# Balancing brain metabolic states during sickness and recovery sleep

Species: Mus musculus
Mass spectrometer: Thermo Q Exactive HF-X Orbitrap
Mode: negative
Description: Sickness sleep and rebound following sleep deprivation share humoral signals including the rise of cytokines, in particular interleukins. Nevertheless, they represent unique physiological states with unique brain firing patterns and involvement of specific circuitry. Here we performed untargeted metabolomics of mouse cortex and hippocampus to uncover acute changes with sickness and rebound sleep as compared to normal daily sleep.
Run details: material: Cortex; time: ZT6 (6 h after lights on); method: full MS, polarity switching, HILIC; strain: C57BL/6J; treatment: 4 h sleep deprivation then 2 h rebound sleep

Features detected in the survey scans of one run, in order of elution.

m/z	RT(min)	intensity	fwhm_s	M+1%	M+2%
478.9217	10.18	4.0e5	8	-	-
133.0114	10.20	4.5e6	8	-	-
230.9909	10.20	2.7e6	9	6	-
112.0515	10.20	2.2e6	8	-	-
274.0251	10.20	1.9e6	8	9	33
71.0138	10.20	1.4e6	10	-	-
132.9862	10.20	7.8e5	7	-	-
290.9813	10.20	7.1e5	7	-	-
133.0199	10.20	6.4e5	8	-	-
279.5663	10.20	5.9e5	6	-	-
519.0520	10.20	3.2e5	7	-	-
560.1402	10.22	1.6e6	9	19	-
231.1349	10.22	1.3e6	8	13	-
308.9917	10.22	7.9e5	7	-	-
386.9691	10.22	4.5e5	7	-	-
267.0356	10.22	4.2e5	7	-	-
87.0450	10.23	3.5e6	41	-	-
157.1232	10.25	4.4e6	14	-	-
543.0300	10.25	3.7e5	8	-	-
266.0879	10.27	6.7e5	9	-	-
565.0120	10.27	3.2e5	8	-	-
101.0607	10.29	4.3e6	10	-	-
121.0293	10.29	4.2e6	21	-	-
129.0920	10.29	2.5e6	9	-	-
221.0600	10.29	1.5e6	9	9	-
207.0144	10.29	1.1e6	5	-	-
135.0297	10.31	4.9e6	5	-	-
134.0470	10.31	1.9e6	7	-	-
189.0515	10.31	7.9e5	7	-	-
196.8947	10.33	2.7e6	13	-	-
168.9906	10.33	1.2e6	8	-	-
174.9468	10.33	1.1e6	22	-	-
205.0351	10.33	8.2e5	5	-	-
96.9772	10.33	4.6e5	30	-	-
444.0910	10.33	3.2e5	8	-	-
289.0329	10.35	4.7e6	9	8	2
73.0294	10.35	2.6e6	6	-	-
387.0097	10.35	6.6e5	8	-	-
294.9152	10.35	3.0e5	18	-	-
207.0145	10.37	1.5e6	7	8	-
116.9284	10.37	1.1e6	8	-	-
535.0372	10.37	6.4e5	11	14	-
174.0407	10.38	4.2e6	10	-	-
319.0433	10.38	2.7e6	9	8	-
132.0301	10.38	7.4e5	32	-	-
314.8800	10.40	3.1e5	14	-	-
93.0345	10.42	4.1e6	11	-	-
129.0919	10.42	2.4e6	26	-	-
176.9358	10.42	1.8e6	8	-	-
121.0294	10.44	4.2e6	11	-	-
282.0201	10.44	1.8e6	8	4	-
152.9862	10.44	6.4e5	8	-	-
587.0299	10.44	3.6e5	8	-	-
84.0090	10.46	1.5e6	9	-	-
112.0515	10.48	2.3e6	15	-	-
241.0118	10.48	7.6e5	8	7	-
289.1152	10.48	6.5e5	9	11	-
115.0763	10.50	4.9e6	8	-	-
157.1232	10.50	4.4e6	48	-	-
101.0607	10.52	4.2e6	23	-	-
429.0873	10.52	2.1e6	9	11	11
180.5216	10.52	1.3e6	5	16	-
265.1477	10.52	3.4e5	33	-	-
625.9476	10.52	3.3e5	10	-	-
103.9988	10.52	3.0e5	36	-	-
426.0220	10.54	2.3e6	8	10	-
263.4751	10.54	1.2e6	9	19	-
80.9746	10.54	8.9e5	5	-	-
252.4904	10.54	8.9e5	8	-	-
527.9699	10.54	6.4e5	10	13	-
425.0805	10.54	5.0e5	9	15	-
126.4983	10.54	3.4e5	8	-	-
516.9728	10.54	3.1e5	7	36	-
180.5216	10.55	1.7e6	6	12	-
527.9576	10.55	1.4e6	8	18	10
869.0473	10.55	4.3e5	7	17	-
603.9655	10.55	3.8e5	9	-	-
134.0471	10.57	1.9e6	17	-	-
536.0686	10.57	7.2e5	9	17	-
538.0146	10.57	7.0e5	11	12	-
460.0275	10.57	6.7e5	11	14	-
725.1095	10.57	4.3e5	7	22	-
363.0477	10.57	3.1e5	9	-	-
480.9720	10.57	3.0e5	8	-	-
133.0141	10.59	4.2e6	8	-	-
384.0325	10.59	3.6e5	9	-	-
170.9968	10.59	3.5e5	29	-	-
241.0593	10.65	1.9e6	10	6	-
274.8721	10.65	5.3e5	24	-	-
622.0805	10.65	3.6e5	8	-	-
138.0195	10.69	3.6e6	26	-	-
356.9991	10.69	3.1e6	7	7	2
275.0883	10.69	3.0e6	7	10	-
194.9056	10.69	1.6e6	16	-	-
416.9659	10.69	6.9e5	8	-	-
378.9809	10.69	4.5e5	7	-	-
180.8998	10.69	3.1e5	24	-	-
476.9423	10.69	3.0e5	8	-	-
199.0012	10.69	3.0e5	8	-	-
519.0518	10.70	4.1e6	6	13	4
